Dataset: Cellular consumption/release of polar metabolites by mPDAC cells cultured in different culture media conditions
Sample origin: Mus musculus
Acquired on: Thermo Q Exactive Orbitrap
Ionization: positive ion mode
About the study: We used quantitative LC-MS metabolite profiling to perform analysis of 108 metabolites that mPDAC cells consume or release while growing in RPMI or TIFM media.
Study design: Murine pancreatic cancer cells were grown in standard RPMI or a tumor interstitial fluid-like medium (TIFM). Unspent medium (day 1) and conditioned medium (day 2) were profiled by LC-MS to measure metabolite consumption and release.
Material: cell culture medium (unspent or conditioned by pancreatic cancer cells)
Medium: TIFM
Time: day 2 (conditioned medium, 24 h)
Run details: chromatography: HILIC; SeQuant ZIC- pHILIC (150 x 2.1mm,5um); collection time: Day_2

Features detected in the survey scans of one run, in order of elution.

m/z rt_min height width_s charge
643.635 1.84 6.6e5 11 -
795.773 1.84 6.6e5 20 -
818.580 1.84 5.8e5 8 -
923.728 1.84 5.7e5 8 -
72.814 1.84 5.5e5 11 -
554.177 1.84 5.3e5 7 -
806.664 1.84 5.1e5 11 -
628.192 1.84 4.2e5 8 -
91.969 1.84 3.4e5 21 -
684.204 1.84 3.4e5 7 -
451.290 1.84 3.4e5 8 -
437.020 1.84 3.0e5 7 -
90.187 1.84 2.8e5 11 -
482.407 1.86 9.9e5 17 -
628.552 1.86 9.8e5 12 1
88.967 1.86 9.0e5 19 -
91.855 1.86 8.7e5 16 -
836.616 1.86 8.3e5 17 -
209.154 1.86 8.0e5 17 -
897.720 1.86 7.6e5 17 -
515.415 1.86 7.1e5 12 -
894.701 1.86 6.6e5 19 -
536.167 1.86 6.4e5 9 -
646.662 1.86 5.9e5 13 -
648.464 1.86 5.7e5 14 -
72.701 1.86 5.5e5 19 -
610.185 1.86 5.4e5 7 -
852.725 1.86 5.3e5 10 -
335.029 1.86 5.2e5 7 -
689.612 1.86 5.2e5 12 -
806.570 1.86 5.0e5 13 -
662.501 1.86 4.9e5 7 -
908.259 1.86 4.5e5 17 -
88.741 1.86 4.5e5 14 -
188.453 1.86 3.9e5 9 -
87.298 1.86 3.9e5 15 -
115.985 1.86 3.9e5 13 -
256.781 1.86 3.8e5 23 -
91.296 1.86 3.6e5 17 -
512.417 1.86 3.5e5 12 -
